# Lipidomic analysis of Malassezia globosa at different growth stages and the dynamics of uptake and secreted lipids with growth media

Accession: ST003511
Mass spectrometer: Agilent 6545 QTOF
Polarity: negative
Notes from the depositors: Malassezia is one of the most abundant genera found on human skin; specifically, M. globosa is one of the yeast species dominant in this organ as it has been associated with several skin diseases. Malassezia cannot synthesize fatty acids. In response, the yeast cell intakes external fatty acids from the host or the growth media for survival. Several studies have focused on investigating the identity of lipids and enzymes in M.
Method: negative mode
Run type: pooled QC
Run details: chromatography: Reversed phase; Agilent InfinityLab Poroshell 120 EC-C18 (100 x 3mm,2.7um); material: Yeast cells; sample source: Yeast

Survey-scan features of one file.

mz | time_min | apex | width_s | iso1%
103.002 | 17.05 | 2.9e3 | 13 | -
172.830 | 17.05 | 1.1e3 | 4 | -
247.024 | 17.06 | 1.3e3 | 11 | -
461.330 | 17.06 | 1.0e3 | 7 | -
1159.168 | 17.07 | 1.5e3 | 26 | 82
1087.129 | 17.07 | 2.5e3 | 5 | -
132.013 | 17.07 | 2.1e3 | 5 | -
995.081 | 17.08 | 1.6e3 | 5 | 90
1157.169 | 17.08 | 1.1e3 | 14 | -
1085.129 | 17.09 | 2.7e3 | 5 | 84
201.055 | 17.09 | 1.0e3 | 2 | -
1088.129 | 17.10 | 1.7e3 | 6 | -
161.005 | 17.11 | 1.0e3 | 4 | -
149.004 | 17.12 | 1.5e3 | 10 | -
145.049 | 17.13 | 1.3e3 | 3 | -
713.624 | 17.14 | 3.0e3 | 6 | -
246.027 | 17.14 | 1.5e3 | 3 | -
168.836 | 17.15 | 1.3e3 | 11 | -
714.626 | 17.16 | 1.5e3 | 6 | -
335.012 | 17.17 | 1.5e3 | 3 | -
104.001 | 17.17 | 1.5e3 | 4 | -
220.028 | 17.17 | 1.2e3 | 4 | -
557.369 | 17.17 | 1.2e3 | 5 | -
472.315 | 17.22 | 1.1e3 | 10 | -
217.035 | 17.22 | 1.0e3 | 5 | -
249.021 | 17.22 | 1.6e3 | 5 | -
206.015 | 17.22 | 1.3e3 | 6 | -
139.007 | 17.23 | 1.6e3 | 7 | -
112.007 | 17.24 | 1.7e3 | 2 | -
529.322 | 17.24 | 1.3e3 | 20 | -
177.001 | 17.26 | 1.5e3 | 1 | -
220.027 | 17.26 | 1.2e3 | 7 | -
175.874 | 17.27 | 1.5e3 | 3 | -
1027.163 | 17.27 | 1.4e3 | 14 | -
145.049 | 17.27 | 1.2e3 | 5 | -
530.321 | 17.27 | 2.6e3 | 29 | -
235.023 | 17.27 | 1.4e3 | 6 | -
501.309 | 17.27 | 1.0e3 | 5 | -
116.026 | 17.27 | 1.0e3 | 9 | -
1025.164 | 17.28 | 1.6e3 | 11 | -
443.351 | 17.28 | 1.1e3 | 4 | -
501.324 | 17.28 | 1.0e3 | 4 | -
148.008 | 17.30 | 1.8e3 | 2 | -
104.001 | 17.31 | 1.6e3 | 4 | -
453.292 | 17.31 | 1.1e3 | 5 | -
219.049 | 17.32 | 1.6e3 | 21 | -
142.925 | 17.32 | 1.4e3 | 4 | -
182.988 | 17.34 | 1.1e3 | 11 | -
1026.164 | 17.36 | 1.4e3 | 9 | -
175.874 | 17.37 | 1.7e3 | 3 | -
231.013 | 17.37 | 1.1e3 | 4 | -
1219.135 | 17.38 | 1.3e3 | 7 | -
1217.136 | 17.39 | 1.0e3 | 6 | -
128.002 | 17.41 | 1.5e3 | 7 | -
257.937 | 17.41 | 1.2e3 | 2 | -
1139.270 | 17.45 | 1.4e3 | 6 | -
218.928 | 17.47 | 2.3e3 | 2 | -
177.002 | 17.47 | 1.6e3 | 2 | -
1137.271 | 17.47 | 1.2e3 | 6 | 103
1160.169 | 17.49 | 1.5e3 | 6 | -
1085.131 | 17.49 | 2.6e3 | 5 | 105
995.080 | 17.51 | 1.6e3 | 5 | 98
1157.170 | 17.51 | 1.5e3 | 5 | -
1161.168 | 17.51 | 1.1e3 | 5 | 62
503.322 | 17.51 | 1.1e3 | 37 | -
1158.169 | 17.52 | 1.8e3 | 6 | 106
116.929 | 17.52 | 1.6e3 | 2 | -
247.061 | 17.52 | 1.3e3 | 8 | -
149.005 | 17.53 | 1.5e3 | 21 | -
458.317 | 17.53 | 1.1e3 | 5 | -
490.324 | 17.55 | 1.1e3 | 7 | -
982.990 | 17.56 | 2.1e3 | 17 | -
207.010 | 17.57 | 1.5e3 | 5 | -
172.831 | 17.57 | 1.2e3 | 3 | -
190.019 | 17.59 | 2.1e3 | 6 | -
429.304 | 17.59 | 1.5e3 | 14 | -
1388.322 | 17.61 | 1.2e3 | 5 | -
1347.328 | 17.61 | 1.1e3 | 5 | 104
1417.331 | 17.61 | 1.1e3 | 4 | 102
149.009 | 17.62 | 1.5e3 | 4 | -
459.316 | 17.62 | 1.5e3 | 23 | -
223.029 | 17.62 | 3.2e3 | 5 | -
1340.320 | 17.62 | 1.1e3 | 4 | 51
1389.320 | 17.63 | 3.1e3 | 4 | -
156.016 | 17.63 | 1.0e3 | 4 | -
248.025 | 17.65 | 1.3e3 | 4 | -
240.061 | 17.65 | 1.2e3 | 6 | -
429.302 | 17.67 | 1.3e3 | 6 | -
132.013 | 17.68 | 1.9e3 | 2 | -
725.642 | 17.68 | 1.1e3 | 3 | -
1027.164 | 17.68 | 1.0e3 | 2 | 72
233.009 | 17.72 | 2.6e3 | 5 | -
187.004 | 17.73 | 2.3e3 | 6 | -
517.321 | 17.73 | 2.1e3 | 2 | -
713.622 | 17.73 | 1.1e3 | 10 | -
730.621 | 17.74 | 1.2e3 | 10 | -
202.998 | 17.75 | 1.6e3 | 3 | -
204.996 | 17.75 | 1.3e3 | 2 | -
202.001 | 17.75 | 1.0e3 | 2 | -
232.013 | 17.76 | 1.6e3 | 5 | -
415.317 | 17.77 | 1.1e3 | 3 | -
265.148 | 17.79 | 1.3e3 | 7 | -
452.295 | 17.79 | 1.1e3 | 13 | -
501.306 | 17.79 | 1.0e3 | 15 | -
162.007 | 17.81 | 1.2e3 | 6 | -
156.014 | 17.83 | 1.6e3 | 12 | -
461.330 | 17.83 | 1.1e3 | 13 | -
415.321 | 17.84 | 1.3e3 | 18 | -
234.026 | 17.85 | 1.3e3 | 8 | -
1025.163 | 17.86 | 1.5e3 | 6 | 99
326.189 | 17.87 | 1.1e3 | 7 | -
172.009 | 17.87 | 1.1e3 | 5 | -
1274.310 | 17.87 | 1.0e3 | 4 | 107
1345.315 | 17.87 | 1.0e3 | 5 | 82
1232.315 | 17.88 | 2.4e3 | 4 | 90
1329.317 | 17.88 | 1.5e3 | 4 | 107
1332.313 | 17.88 | 1.4e3 | 4 | 90
248.959 | 17.88 | 1.0e3 | 2 | -
186.956 | 17.88 | 1.3e3 | 4 | -
1300.306 | 17.89 | 3.2e3 | 4 | -
1027.163 | 17.89 | 1.5e3 | 6 | -
1307.302 | 17.89 | 1.3e3 | 5 | 45
1231.314 | 17.90 | 2.4e3 | 4 | -
191.016 | 17.90 | 1.8e3 | 5 | -
172.830 | 17.92 | 1.0e3 | 11 | -
139.007 | 17.92 | 1.5e3 | 8 | -
177.016 | 17.92 | 1.0e3 | 11 | -
249.021 | 17.93 | 1.2e3 | 5 | -
217.034 | 17.93 | 1.2e3 | 3 | -
146.012 | 17.94 | 1.6e3 | 9 | -
1271.256 | 17.94 | 1.2e3 | 6 | -
1273.255 | 17.95 | 1.3e3 | 6 | 84
490.317 | 17.95 | 1.2e3 | 13 | -
297.048 | 17.96 | 1.0e3 | 3 | -
1272.255 | 17.97 | 1.3e3 | 6 | -
248.025 | 17.97 | 1.2e3 | 3 | -
461.330 | 18.00 | 1.0e3 | 3 | -
128.998 | 18.01 | 1.7e3 | 4 | -
160.010 | 18.01 | 1.2e3 | 3 | -
665.553 | 18.03 | 1.4e3 | 4 | 42
149.004 | 18.04 | 1.3e3 | 11 | -
1159.170 | 18.04 | 1.1e3 | 10 | -
246.027 | 18.04 | 1.2e3 | 6 | -
217.012 | 18.04 | 1.1e3 | 3 | -
471.382 | 18.05 | 1.6e3 | 2 | -
501.307 | 18.05 | 1.2e3 | 6 | -
248.959 | 18.05 | 1.1e3 | 2 | -
206.014 | 18.06 | 1.8e3 | 5 | -
116.928 | 18.07 | 1.9e3 | 4 | -
129.003 | 18.07 | 1.3e3 | 5 | -
565.380 | 18.11 | 1.3e3 | 6 | -
461.330 | 18.11 | 1.2e3 | 18 | -
460.314 | 18.12 | 2.2e3 | 15 | -
753.539 | 18.12 | 1.5e3 | 6 | -
145.049 | 18.12 | 1.4e3 | 1 | -
798.544 | 18.12 | 1.0e3 | 6 | -
684.550 | 18.12 | 2.5e3 | 6 | -
799.541 | 18.12 | 1.6e3 | 5 | 51
532.321 | 18.12 | 1.2e3 | 5 | -
490.317 | 18.12 | 1.1e3 | 8 | 44
1217.136 | 18.13 | 1.9e3 | 17 | 102
415.323 | 18.13 | 1.4e3 | 3 | -
783.546 | 18.13 | 3.1e3 | 5 | 60
728.540 | 18.13 | 1.9e3 | 4 | -
741.534 | 18.13 | 1.4e3 | 4 | -
729.535 | 18.14 | 1.9e3 | 5 | 52
501.307 | 18.14 | 1.2e3 | 8 | -
702.538 | 18.14 | 1.2e3 | 6 | -
782.549 | 18.15 | 1.7e3 | 6 | -
742.535 | 18.15 | 1.2e3 | 5 | 67
727.536 | 18.15 | 1.0e3 | 5 | -
335.013 | 18.15 | 1.1e3 | 8 | -
825.629 | 18.15 | 1.0e3 | 10 | -
485.317 | 18.16 | 3.2e3 | 59 | -
220.028 | 18.17 | 1.0e3 | 5 | -
129.000 | 18.18 | 1.1e3 | 10 | -
340.205 | 18.22 | 1.0e3 | 7 | -
201.023 | 18.23 | 1.7e3 | 4 | -
490.315 | 18.24 | 1.0e3 | 7 | -
529.322 | 18.26 | 1.0e3 | 12 | -
1011.874 | 18.27 | 2.6e3 | 6 | 74
249.021 | 18.27 | 1.3e3 | 16 | -
219.028 | 18.28 | 1.3e3 | 3 | -
1221.134 | 18.28 | 1.1e3 | 5 | -
247.025 | 18.28 | 1.1e3 | 6 | -
170.833 | 18.28 | 1.4e3 | 5 | -
148.008 | 18.30 | 1.2e3 | 3 | -
104.001 | 18.31 | 1.3e3 | 7 | -
218.053 | 18.31 | 1.0e3 | 22 | -
231.013 | 18.32 | 1.0e3 | 3 | -
462.314 | 18.32 | 1.3e3 | 22 | -
503.321 | 18.33 | 1.1e3 | 12 | -
284.269 | 18.34 | 1.1e3 | 5 | -
207.011 | 18.35 | 1.0e3 | 5 | -
146.012 | 18.37 | 1.6e3 | 4 | -
472.314 | 18.38 | 1.4e3 | 13 | -
207.010 | 18.42 | 1.6e3 | 3 | -
149.004 | 18.42 | 1.4e3 | 6 | -
192.015 | 18.42 | 1.0e3 | 9 | -
105.017 | 18.43 | 1.4e3 | 3 | -
429.285 | 18.43 | 1.3e3 | 8 | -
666.606 | 18.44 | 1.1e3 | 7 | -
1468.339 | 18.45 | 1.4e3 | 5 | 64
113.003 | 18.46 | 1.8e3 | 9 | -
149.008 | 18.46 | 1.4e3 | 5 | -
1462.342 | 18.46 | 1.3e3 | 4 | -
1211.290 | 18.46 | 1.2e3 | 5 | 88
1397.348 | 18.46 | 1.0e3 | 5 | 72
1421.346 | 18.47 | 1.3e3 | 4 | 100
104.020 | 18.47 | 1.3e3 | 2 | -
224.029 | 18.47 | 1.2e3 | 3 | -
381.233 | 18.47 | 1.0e3 | 12 | -
1466.339 | 18.48 | 3.1e3 | 4 | 71
1423.346 | 18.48 | 1.4e3 | 5 | -
501.307 | 18.49 | 1.1e3 | 14 | -
416.326 | 18.50 | 1.4e3 | 3 | -
418.325 | 18.52 | 1.3e3 | 8 | -
128.001 | 18.54 | 1.1e3 | 3 | -
461.330 | 18.54 | 1.3e3 | 6 | -
174.024 | 18.55 | 1.2e3 | 12 | -
142.925 | 18.55 | 1.2e3 | 5 | -
1157.169 | 18.56 | 1.5e3 | 7 | 105
249.022 | 18.56 | 1.3e3 | 3 | -
529.323 | 18.58 | 1.2e3 | 9 | -
232.012 | 18.58 | 1.4e3 | 2 | -
129.001 | 18.59 | 1.3e3 | 4 | -
132.867 | 18.61 | 1.6e3 | 4 | -
112.006 | 18.61 | 1.4e3 | 2 | -
186.007 | 18.61 | 1.4e3 | 4 | -
149.005 | 18.61 | 1.2e3 | 12 | -
139.007 | 18.63 | 1.5e3 | 4 | -
475.308 | 18.63 | 1.1e3 | 6 | -
1218.136 | 18.64 | 1.9e3 | 10 | -
1217.135 | 18.66 | 1.8e3 | 9 | -
128.999 | 18.66 | 1.4e3 | 8 | -
1220.135 | 18.66 | 1.8e3 | 9 | 75
172.830 | 18.68 | 1.0e3 | 13 | -
118.997 | 18.68 | 1.3e3 | 4 | -
1160.168 | 18.69 | 1.5e3 | 4 | -
501.321 | 18.69 | 1.1e3 | 9 | -
161.005 | 18.70 | 1.1e3 | 3 | -
134.865 | 18.70 | 1.8e3 | 5 | -
461.333 | 18.71 | 1.0e3 | 2 | -
415.322 | 18.73 | 1.6e3 | 20 | -
187.004 | 18.76 | 1.9e3 | 7 | -
713.623 | 18.76 | 1.0e3 | 18 | 51
233.010 | 18.78 | 1.8e3 | 6 | -
248.969 | 18.78 | 1.1e3 | 2 | -
203.018 | 18.78 | 1.1e3 | 4 | -
309.173 | 18.78 | 1.2e3 | 2 | -
1308.334 | 18.79 | 1.7e3 | 5 | 46
1305.334 | 18.79 | 1.3e3 | 6 | 112
1349.324 | 18.79 | 1.0e3 | 5 | 107
1381.319 | 18.80 | 1.7e3 | 4 | 51
1403.338 | 18.80 | 1.2e3 | 5 | 108
755.625 | 18.80 | 1.1e3 | 16 | -
1363.324 | 18.80 | 1.0e3 | 6 | -
1307.337 | 18.81 | 1.6e3 | 4 | -
415.318 | 18.82 | 1.3e3 | 3 | -
1347.273 | 18.86 | 1.9e3 | 7 | 76
1345.273 | 18.86 | 1.4e3 | 7 | -
340.204 | 18.86 | 1.0e3 | 9 | -
248.971 | 18.86 | 1.2e3 | 14 | -
415.320 | 18.87 | 1.3e3 | 9 | -
1346.274 | 18.88 | 1.9e3 | 6 | 86
297.048 | 18.88 | 1.3e3 | 3 | -
246.027 | 18.90 | 1.1e3 | 3 | -
147.009 | 18.90 | 2.0e3 | 8 | -
445.318 | 18.92 | 1.5e3 | 25 | -
1013.882 | 18.94 | 1.3e3 | 5 | -
113.003 | 18.95 | 1.5e3 | 4 | -
174.024 | 18.95 | 1.0e3 | 4 | -
189.022 | 18.97 | 1.0e3 | 9 | -
191.016 | 18.99 | 1.5e3 | 3 | -
559.327 | 18.99 | 1.2e3 | 7 | -
558.333 | 18.99 | 1.0e3 | 3 | -
416.326 | 19.00 | 1.5e3 | 4 | -
461.330 | 19.01 | 1.0e3 | 13 | -
146.012 | 19.02 | 1.6e3 | 10 | -
174.007 | 19.04 | 1.7e3 | 4 | -
607.461 | 19.04 | 1.1e3 | 9 | -
175.874 | 19.05 | 1.0e3 | 4 | -
415.322 | 19.06 | 1.5e3 | 10 | -
461.330 | 19.09 | 1.3e3 | 4 | -
218.031 | 19.10 | 1.5e3 | 5 | -
234.026 | 19.11 | 1.3e3 | 8 | -
118.000 | 19.12 | 1.1e3 | 7 | -
104.001 | 19.12 | 1.4e3 | 3 | -
142.925 | 19.12 | 1.1e3 | 17 | -
680.623 | 19.14 | 1.4e3 | 6 | -
116.928 | 19.15 | 1.6e3 | 3 | -
149.005 | 19.16 | 1.2e3 | 8 | -
235.023 | 19.16 | 1.1e3 | 15 | -
337.207 | 19.17 | 2.0e3 | 9 | 32
1310.125 | 19.17 | 1.6e3 | 5 | 85
175.021 | 19.17 | 1.3e3 | 2 | -
233.030 | 19.18 | 1.1e3 | 6 | -
248.024 | 19.18 | 1.1e3 | 4 | -
149.008 | 19.21 | 1.5e3 | 8 | -
241.058 | 19.21 | 1.2e3 | 5 | -
1498.364 | 19.21 | 1.1e3 | 5 | -
1495.364 | 19.22 | 1.4e3 | 5 | 111
207.010 | 19.22 | 1.4e3 | 3 | -
1471.368 | 19.22 | 1.4e3 | 4 | 62
462.314 | 19.22 | 1.2e3 | 12 | -
166.041 | 19.22 | 1.1e3 | 5 | -
314.079 | 19.23 | 1.4e3 | 5 | -
315.075 | 19.23 | 1.2e3 | 4 | -
1536.362 | 19.23 | 1.0e3 | 4 | -
218.052 | 19.24 | 1.0e3 | 11 | -
1537.361 | 19.25 | 2.3e3 | 5 | -
161.004 | 19.25 | 1.0e3 | 3 | -
429.304 | 19.26 | 1.8e3 | 25 | -
1099.202 | 19.26 | 1.1e3 | 8 | -
1501.165 | 19.27 | 1.2e3 | 4 | -
461.330 | 19.27 | 1.2e3 | 9 | 46
1538.361 | 19.28 | 1.3e3 | 2 | -
105.017 | 19.28 | 1.0e3 | 4 | -
217.012 | 19.29 | 1.1e3 | 5 | -
501.309 | 19.29 | 1.0e3 | 24 | -
113.003 | 19.31 | 1.7e3 | 2 | -
761.599 | 19.33 | 1.1e3 | 2 | -
149.005 | 19.34 | 1.5e3 | 2 | -
1500.157 | 19.35 | 1.4e3 | 6 | 96
255.233 | 19.36 | 1.2e3 | 8 | -
249.022 | 19.36 | 1.1e3 | 21 | -
105.018 | 19.37 | 1.2e3 | 6 | -
235.023 | 19.39 | 1.4e3 | 5 | -
462.313 | 19.39 | 1.1e3 | 18 | -
502.325 | 19.39 | 1.0e3 | 4 | -
204.018 | 19.40 | 2.3e3 | 16 | -
139.007 | 19.40 | 1.7e3 | 3 | -
134.865 | 19.43 | 1.2e3 | 3 | -
142.925 | 19.43 | 1.3e3 | 3 | -
206.014 | 19.43 | 1.0e3 | 5 | -
247.062 | 19.44 | 1.0e3 | 6 | -
112.007 | 19.45 | 1.1e3 | 14 | -
149.007 | 19.45 | 1.1e3 | 2 | -
811.577 | 19.48 | 1.7e3 | 6 | -
193.011 | 19.48 | 1.1e3 | 7 | -
218.928 | 19.49 | 1.7e3 | 16 | -
712.580 | 19.50 | 1.9e3 | 6 | -
104.997 | 19.50 | 1.7e3 | 13 | -
812.580 | 19.50 | 1.4e3 | 6 | 60
810.581 | 19.50 | 1.1e3 | 4 | -
530.321 | 19.51 | 1.9e3 | 13 | -
713.617 | 19.51 | 1.1e3 | 11 | -
558.332 | 19.51 | 1.0e3 | 23 | -
381.233 | 19.51 | 1.3e3 | 6 | -
175.021 | 19.51 | 1.2e3 | 8 | -
755.568 | 19.51 | 1.1e3 | 4 | 65
1218.135 | 19.51 | 1.1e3 | 15 | -
757.567 | 19.52 | 1.4e3 | 3 | -
472.315 | 19.52 | 1.1e3 | 15 | -
1279.102 | 19.52 | 1.1e3 | 24 | -
163.004 | 19.53 | 1.2e3 | 7 | -
335.013 | 19.53 | 1.2e3 | 14 | -
517.321 | 19.53 | 1.4e3 | 43 | -
118.996 | 19.53 | 1.2e3 | 4 | -
460.315 | 19.54 | 2.2e3 | 22 | -
232.012 | 19.55 | 1.2e3 | 6 | -
201.023 | 19.55 | 1.2e3 | 6 | -
503.321 | 19.55 | 1.1e3 | 12 | -
143.901 | 19.56 | 2.5e3 | 30 | -
459.316 | 19.56 | 1.8e3 | 8 | -
149.005 | 19.57 | 1.3e3 | 8 | -
257.937 | 19.58 | 1.0e3 | 3 | -
1477.350 | 19.60 | 1.0e3 | 5 | 107
1379.351 | 19.61 | 1.6e3 | 4 | 115
104.001 | 19.61 | 1.4e3 | 2 | -
1423.347 | 19.61 | 1.3e3 | 4 | 90
1448.344 | 19.62 | 2.0e3 | 5 | -
1466.347 | 19.62 | 1.1e3 | 4 | 48
1479.351 | 19.63 | 1.0e3 | 5 | 120
415.320 | 19.63 | 1.4e3 | 10 | -
219.028 | 19.63 | 1.2e3 | 5 | -
132.868 | 19.66 | 1.6e3 | 1 | -
982.990 | 19.67 | 1.7e3 | 20 | -
1027.867 | 19.67 | 1.1e3 | 14 | -
1423.291 | 19.69 | 1.3e3 | 5 | 57
297.048 | 19.69 | 1.1e3 | 5 | -
233.009 | 19.70 | 2.4e3 | 5 | -
1419.293 | 19.72 | 2.1e3 | 5 | 121
1307.298 | 19.72 | 1.2e3 | 6 | 98
429.270 | 19.72 | 1.1e3 | 5 | -
457.299 | 19.72 | 1.1e3 | 7 | -
326.189 | 19.73 | 1.3e3 | 6 | -
291.052 | 19.73 | 1.2e3 | 4 | -
204.000 | 19.73 | 1.1e3 | 6 | -
128.998 | 19.74 | 1.3e3 | 6 | -
542.321 | 19.74 | 1.3e3 | 6 | -
186.007 | 19.75 | 1.9e3 | 5 | -
204.997 | 19.75 | 1.5e3 | 6 | -
115.002 | 19.75 | 1.2e3 | 2 | -
187.003 | 19.75 | 2.5e3 | 8 | -
473.312 | 19.76 | 1.8e3 | 28 | -
415.309 | 19.77 | 1.2e3 | 2 | -
145.049 | 19.77 | 1.1e3 | 15 | -
232.013 | 19.77 | 1.5e3 | 8 | -
543.318 | 19.78 | 1.2e3 | 12 | -
